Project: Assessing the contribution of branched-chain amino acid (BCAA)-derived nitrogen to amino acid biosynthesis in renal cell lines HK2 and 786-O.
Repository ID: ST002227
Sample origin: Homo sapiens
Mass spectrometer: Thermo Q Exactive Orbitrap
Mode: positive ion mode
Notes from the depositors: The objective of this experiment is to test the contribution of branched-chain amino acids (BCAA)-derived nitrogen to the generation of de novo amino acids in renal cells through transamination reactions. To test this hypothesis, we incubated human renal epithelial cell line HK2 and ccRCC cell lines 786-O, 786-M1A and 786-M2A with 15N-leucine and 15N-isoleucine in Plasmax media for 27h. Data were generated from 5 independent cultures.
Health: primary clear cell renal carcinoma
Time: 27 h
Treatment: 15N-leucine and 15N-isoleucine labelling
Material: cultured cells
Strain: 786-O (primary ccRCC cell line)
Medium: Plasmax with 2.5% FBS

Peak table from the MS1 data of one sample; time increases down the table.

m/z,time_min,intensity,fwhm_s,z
148.603,7.23,5.8e5,7,-
83.060,7.25,2.7e6,29,-
263.159,7.25,4.3e5,6,-
162.121,7.27,2.3e6,22,1
102.091,7.27,1.9e6,32,-
348.259,7.27,1.5e6,46,-
162.125,7.27,1.4e6,19,-
258.108,7.27,8.1e5,24,-
262.212,7.27,7.2e5,29,-
193.143,7.27,5.3e5,6,-
162.155,7.27,5.0e5,11,-
301.222,7.29,2.1e6,51,-
162.167,7.29,1.7e6,14,-
162.058,7.29,1.2e6,9,-
242.222,7.29,6.9e5,38,-
526.430,7.29,3.9e5,7,-
239.148,7.29,2.8e5,48,-
162.123,7.31,1.8e6,25,-
98.984,7.31,7.4e5,19,-
167.110,7.31,3.0e5,8,-
107.070,7.31,2.7e5,60,-
162.131,7.33,1.8e6,14,-
198.150,7.33,5.6e5,8,-
162.077,7.33,5.4e5,24,-
158.081,7.33,2.8e5,15,-
349.263,7.33,2.7e5,28,-
297.165,7.35,4.7e5,24,-
174.112,7.35,4.7e5,38,-
161.083,7.35,3.4e5,34,-
424.362,7.35,3.3e5,16,-
189.123,7.35,2.8e5,9,-
287.243,7.38,7.6e5,56,-
200.166,7.38,4.3e5,20,-
84.044,7.40,1.6e6,233,-
230.069,7.40,5.7e5,19,-
139.017,7.40,4.7e5,6,-
162.053,7.42,6.6e5,6,-
203.113,7.42,2.8e5,15,-
175.144,7.44,2.0e6,24,-
122.076,7.44,1.2e6,18,-
302.226,7.44,5.0e5,40,-
404.134,7.44,3.7e5,13,-
160.133,7.46,5.0e5,28,-
536.164,7.46,4.1e5,112,-
198.189,7.46,3.4e5,15,-
122.077,7.48,1.1e6,26,-
219.181,7.48,5.0e5,28,-
142.159,7.48,3.5e5,130,-
114.091,7.50,2.8e6,31,1
146.117,7.50,1.7e6,26,-
100.075,7.50,7.2e5,34,-
98.984,7.50,6.8e5,30,-
224.112,7.50,5.9e5,34,-
146.105,7.50,3.6e5,9,-
128.056,7.50,3.1e5,19,-
159.632,7.50,2.5e5,20,-
136.021,7.52,6.5e5,130,-
122.093,7.52,3.5e5,11,-
198.185,7.52,3.3e5,28,-
191.164,7.54,2.8e5,115,-
256.201,7.54,2.6e5,35,-
313.175,7.54,2.5e5,123,-
124.087,7.56,1.8e6,69,-
152.118,7.56,3.9e5,21,-
332.185,7.56,3.7e5,113,-
122.117,7.56,3.1e5,6,-
253.179,7.56,2.5e5,82,-
217.107,7.58,5.6e5,128,-
124.602,7.61,1.6e6,18,-
332.265,7.61,9.9e5,36,-
122.095,7.61,6.7e5,21,-
231.181,7.61,6.0e5,50,-
147.112,7.61,4.0e5,18,-
125.071,7.61,3.2e5,105,-
234.144,7.61,2.7e5,28,-
122.077,7.63,8.4e5,18,-
144.102,7.63,6.1e5,28,-
252.996,7.63,5.2e5,128,-
122.045,7.63,3.3e5,29,-
198.150,7.65,7.4e5,45,-
255.100,7.65,3.6e5,20,-
325.105,7.67,1.4e6,23,1
198.189,7.67,4.0e5,26,-
133.097,7.69,1.8e6,20,-
176.091,7.69,1.7e6,25,-
198.089,7.69,1.5e6,23,1
235.128,7.69,3.0e5,30,-
117.067,7.71,7.0e5,9,-
355.236,7.71,3.9e5,19,-
83.060,7.75,2.4e6,10,-
198.167,7.75,6.9e5,39,-
391.283,7.75,3.5e5,117,-
122.096,7.77,6.0e5,21,-
99.055,7.77,2.7e5,68,-
166.097,7.77,2.5e5,100,-
301.259,7.79,2.6e6,78,-
205.068,7.79,2.2e6,26,1
166.053,7.79,1.3e6,20,1
100.075,7.79,6.0e5,15,-
198.132,7.79,4.2e5,28,-
205.118,7.84,1.2e6,58,-
151.133,7.86,1.1e6,34,-
122.065,7.86,4.7e5,18,-
321.276,7.86,2.4e5,23,-
272.196,7.90,2.9e5,34,-
114.091,7.92,2.8e6,41,-
233.205,7.92,1.3e6,84,-
102.091,7.92,1.2e6,5,-
232.165,7.92,4.0e5,30,-
198.128,7.92,2.9e5,24,-
187.144,7.94,1.5e6,33,-
125.103,7.94,7.5e5,19,-
145.115,7.94,5.7e5,25,-
198.172,7.94,5.1e5,39,-
200.172,7.94,4.3e5,112,-
302.262,7.94,4.2e5,57,-
148.096,7.94,3.7e5,30,-
94.075,7.94,2.7e5,11,-
125.107,7.94,2.5e5,30,-
126.091,7.96,2.0e6,33,-
202.154,7.96,1.2e6,29,-
122.077,7.96,8.3e5,16,-
214.191,7.96,3.8e5,71,-
140.010,7.96,3.3e5,108,-
160.640,7.98,1.2e6,30,-
344.034,8.00,2.4e5,102,-
84.044,8.03,1.4e6,35,-
247.057,8.03,9.8e5,20,-
249.193,8.03,4.3e5,23,-
258.217,8.03,3.6e5,27,-
122.076,8.05,7.5e5,44,-
250.202,8.05,2.9e5,22,-
122.067,8.07,4.7e5,27,-
198.185,8.07,3.2e5,10,-
350.326,8.07,2.4e5,11,-
175.107,8.09,1.2e6,35,-
246.217,8.09,3.8e5,38,-
147.149,8.11,4.0e5,29,-
129.102,8.13,1.1e6,5,-
118.086,8.13,1.0e6,5,-
117.067,8.13,4.5e5,6,-
127.072,8.13,3.8e5,8,-
198.189,8.13,2.9e5,25,-
406.131,8.13,2.8e5,5,-
126.136,8.13,2.7e5,6,-
171.149,8.15,3.0e6,99,1
100.075,8.15,6.9e5,14,-
158.154,8.17,9.3e5,74,1
330.195,8.17,3.3e5,88,1
190.191,8.20,1.5e6,28,-
266.123,8.22,8.4e5,25,1
131.081,8.22,6.0e5,25,-
177.054,8.22,2.5e5,107,-
306.115,8.24,1.1e6,24,1
330.007,8.24,8.1e5,137,-
98.984,8.24,7.0e5,48,-
270.147,8.24,5.9e5,29,-
282.118,8.24,4.1e5,29,-
346.031,8.24,2.6e5,82,-
239.138,8.26,3.3e6,130,-
161.164,8.26,1.2e6,33,-
277.136,8.26,7.8e5,27,-
141.113,8.28,1.5e6,140,-
173.128,8.28,1.2e6,27,-
173.092,8.28,4.9e5,26,-
304.099,8.28,3.6e5,25,-
224.050,8.28,3.5e5,20,-
289.150,8.28,2.7e5,19,-
312.135,8.28,2.6e5,20,-
202.068,8.30,1.9e6,23,1
233.914,8.30,1.2e6,93,1
255.154,8.30,1.1e6,23,1
117.594,8.30,6.3e5,20,-
122.096,8.30,4.7e5,8,-
131.118,8.30,2.7e5,57,-
198.150,8.32,5.8e5,35,-
112.075,8.34,3.1e5,29,-
180.078,8.34,2.7e5,19,-
240.107,8.36,2.0e6,23,-
116.070,8.36,1.6e6,21,-
255.106,8.36,6.6e5,19,-
162.076,8.36,5.7e5,24,-
240.142,8.36,5.4e5,125,-
244.165,8.36,2.7e5,21,-
222.169,8.39,2.9e5,100,-
111.117,8.41,1.0e6,94,-
160.120,8.41,2.6e5,28,-
241.154,8.43,9.6e5,133,-
90.055,8.43,5.5e5,21,-
276.195,8.43,5.0e5,97,-
245.063,8.43,4.8e5,21,-
223.081,8.43,3.5e5,19,-
185.055,8.43,2.8e5,18,-
172.096,8.45,3.0e5,103,-
288.224,8.47,3.7e5,125,-
130.086,8.47,3.2e5,103,-
188.212,8.47,3.0e5,25,-
116.604,8.49,1.7e6,86,-
111.066,8.49,1.5e6,77,-
238.152,8.49,1.1e6,38,-
